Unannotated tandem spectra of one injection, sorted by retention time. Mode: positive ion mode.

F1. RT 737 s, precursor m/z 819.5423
strong: 819.542. weak: 283.263,284.267,311.293,312.297.

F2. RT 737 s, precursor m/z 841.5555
strong: 841.555. weak: 283.264,284.267,311.293,312.298.

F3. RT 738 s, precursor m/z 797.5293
strong: 797.530. weak: 283.262,284.267,311.295,312.295.

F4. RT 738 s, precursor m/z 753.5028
strong: 753.503. medium: 184.073. weak: 283.261,284.262,311.292,312.297,389.301.

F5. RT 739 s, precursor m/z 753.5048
strong: 753.504. medium: 184.073. weak: 283.263,284.267,311.292.

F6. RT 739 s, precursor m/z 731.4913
strong: 731.494. medium: 184.073. weak: 283.257,311.296,706.156,706.487,727.982,729.516,729.563.

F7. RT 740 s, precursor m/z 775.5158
strong: 775.516. weak: 184.074,283.263,284.269,311.293,312.297.

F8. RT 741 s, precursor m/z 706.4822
strong: 706.481. weak: 313.200,331.202,380.248,389.250,409.265,438.289,438.785,447.291,467.307,467.811,496.331,496.831,505.316,525.856,554.377,621.415,641.509,679.455,703.544,704.553,704.919.

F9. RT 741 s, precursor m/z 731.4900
strong: 731.490. weak: 184.073,283.265,311.294,665.533,706.143,706.483,706.810,707.148,727.973,728.475,729.496,729.567.

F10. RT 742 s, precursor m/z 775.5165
strong: 775.516. weak: 184.075,283.263,311.295.

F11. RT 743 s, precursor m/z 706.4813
strong: 706.481. weak: 321.242,351.223,380.250,389.246,409.267,438.284,438.787,447.289,467.811,496.327,554.372,563.379,621.416,703.549,704.548.

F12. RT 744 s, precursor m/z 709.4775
strong: 706.149,706.482,706.817,707.151. medium: 707.487,709.478.

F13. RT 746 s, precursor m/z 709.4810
strong: 706.148,706.483,706.818,707.150. medium: 707.485,709.477.

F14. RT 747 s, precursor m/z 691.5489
strong: 691.548. medium: 409.296,435.307. weak: 108.087,117.091,131.069,186.124,233.169,265.251,387.311,389.248,410.298,413.329,436.320,505.337,687.962,688.472,688.962,689.207,689.463,689.708,689.948.

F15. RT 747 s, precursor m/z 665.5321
strong: 665.534. medium: 409.292. weak: 131.068,239.235,313.275,387.305,410.298,662.540,663.450,663.530.

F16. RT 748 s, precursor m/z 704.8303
strong: 273.182,322.205,331.214,380.248,380.747,409.267,409.759,438.288,447.300,467.313,496.332,505.334,525.354,554.376,563.378,679.469,702.478. medium: 351.219,449.325,680.459,702.991.

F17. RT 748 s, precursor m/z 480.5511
strong: 480.551. medium: 478.502.

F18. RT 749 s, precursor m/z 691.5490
strong: 691.548. medium: 409.290. weak: 115.074,117.094,131.068,186.121,239.240,339.294,387.311,410.294,413.330,435.311,436.314,679.462,687.968,688.474,688.965,689.204,689.453,689.552,689.703.

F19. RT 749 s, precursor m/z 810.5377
strong: 810.538. medium: 283.264,311.296,775.514,776.019. weak: 184.074,264.270,284.267,312.298,630.633,706.148,776.519,777.018,806.642,807.050,807.555,807.660,808.490,808.560,808.655.

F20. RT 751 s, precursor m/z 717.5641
strong: 717.564. medium: 435.307. weak: 265.254,423.271,436.308,438.291,715.452,715.804,715.985.

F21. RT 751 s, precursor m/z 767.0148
strong: 767.013. medium: 311.294,623.504,624.507,731.497. weak: 101.074,283.265,625.515,627.530,631.482,731.988,732.508,763.489,764.506,764.549,764.622,765.504.

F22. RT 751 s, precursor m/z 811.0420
strong: 807.653,811.037. medium: 184.072,264.268,265.275,283.267,311.297,531.364,630.615,775.522,776.021,776.520,792.675,793.669,806.664,807.570,808.493,808.657,809.527. weak: 282.279.

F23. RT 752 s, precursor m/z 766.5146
strong: 766.513. weak: 95.087,283.263,284.264,311.297,312.298,623.505,624.500,625.521,731.499,731.994,732.507,762.511,763.015,763.524,763.625,764.023,764.537,764.631.

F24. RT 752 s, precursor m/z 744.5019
strong: 744.501. medium: 283.263,311.295,740.836. weak: 284.266,600.516,709.479,725.502,740.513,741.020,741.171,741.516.

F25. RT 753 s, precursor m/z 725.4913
strong: 722.486,722.990,723.492,725.494. weak: 721.976.

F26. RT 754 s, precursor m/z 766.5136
strong: 766.513. weak: 283.263,284.263,311.294,312.300,623.502,624.511,763.028,763.515,764.038,764.504.

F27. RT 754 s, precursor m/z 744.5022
strong: 744.499. weak: 283.261,284.269,311.294,600.502,605.467,740.500,740.840,741.011,741.498.

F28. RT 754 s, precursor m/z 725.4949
strong: 722.487,722.988,723.491,725.494. medium: 723.992.

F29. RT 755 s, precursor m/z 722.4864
strong: 722.486. weak: 283.263,311.296,380.253,381.242,389.242,409.771,438.288,447.295,467.316,554.369,612.423,719.478,719.576.

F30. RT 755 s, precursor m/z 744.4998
strong: 744.500. weak: 283.263,284.268,311.294,312.298,725.494,725.827,740.504,740.841,741.171.

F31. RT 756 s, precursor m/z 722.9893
strong: 722.989. weak: 283.263,284.266,311.291,312.302,380.253,409.270,438.793,467.811,496.331,719.567,721.473.

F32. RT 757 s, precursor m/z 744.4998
strong: 744.500. weak: 283.263,284.267,311.295,312.297,740.841.

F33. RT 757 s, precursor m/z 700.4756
strong: 700.475. weak: 283.261,311.294,312.298,438.283,467.310,467.804,631.491,632.501,698.442,698.945.

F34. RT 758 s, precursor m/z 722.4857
strong: 722.486. weak: 283.263,311.294,312.303.

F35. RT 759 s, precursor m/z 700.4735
strong: 700.471. medium: 698.447. weak: 311.297.

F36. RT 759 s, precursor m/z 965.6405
strong: 965.641. medium: 311.293. weak: 963.626.

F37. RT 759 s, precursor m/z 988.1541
strong: 988.153. medium: 311.294,986.651.

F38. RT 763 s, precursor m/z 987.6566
strong: 987.655. medium: 311.296.

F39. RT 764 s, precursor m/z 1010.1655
strong: 1010.169. medium: 311.301.

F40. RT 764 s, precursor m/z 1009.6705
strong: 1009.663. weak: 311.298.

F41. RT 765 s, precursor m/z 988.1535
strong: 988.154. weak: 311.294,985.688,986.137.

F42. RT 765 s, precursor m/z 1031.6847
strong: 1031.681. medium: 311.298.

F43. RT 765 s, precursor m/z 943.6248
strong: 943.630. medium: 311.298. weak: 312.299.

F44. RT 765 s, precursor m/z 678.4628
strong: 678.457. weak: 311.292.

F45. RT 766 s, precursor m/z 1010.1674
strong: 1010.171. medium: 311.298. weak: 312.291,1007.698.

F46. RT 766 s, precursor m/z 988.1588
strong: 988.155. weak: 311.297,312.299,986.164,986.628.

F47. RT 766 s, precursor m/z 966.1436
strong: 966.144. medium: 311.295. weak: 312.292.

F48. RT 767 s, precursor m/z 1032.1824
strong: 1032.183. weak: 311.295,944.133,944.646,1029.678,1030.661.

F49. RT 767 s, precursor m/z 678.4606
strong: 678.462. medium: 677.412. weak: 677.544.

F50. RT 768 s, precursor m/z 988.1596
strong: 988.157. medium: 311.296. weak: 312.298,943.632,985.176,985.659,986.138,986.628.

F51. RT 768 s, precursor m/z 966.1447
strong: 966.144. weak: 311.297,312.298,963.671,964.148,964.627.

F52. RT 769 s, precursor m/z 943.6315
strong: 943.630. medium: 311.296. weak: 312.303,941.162,941.647,942.125.

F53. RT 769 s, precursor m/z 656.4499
strong: 656.449. weak: 283.265,591.508.

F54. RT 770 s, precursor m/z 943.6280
strong: 943.629. medium: 311.294. weak: 312.299,941.150,942.119.

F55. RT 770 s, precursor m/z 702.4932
strong: 702.494. medium: 700.484,700.980. weak: 283.267,284.268,311.293.

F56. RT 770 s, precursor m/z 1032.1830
strong: 1032.182. medium: 311.296. weak: 312.297,944.152,1029.743,1030.671.

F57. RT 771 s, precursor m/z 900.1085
strong: 900.104. medium: 311.291.

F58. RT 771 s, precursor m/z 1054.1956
strong: 1054.196. medium: 311.295.

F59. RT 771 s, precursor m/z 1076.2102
strong: 1076.210. medium: 311.295. weak: 1073.723.

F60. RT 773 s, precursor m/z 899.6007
strong: 899.602. medium: 311.296.

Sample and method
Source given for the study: food metagenome
Acquired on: maXis
Run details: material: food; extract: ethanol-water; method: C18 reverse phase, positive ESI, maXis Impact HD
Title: GFOP - Food - Plate1-26;28
Keywords: Food, Global FoodOmics, GFOP, Beverage
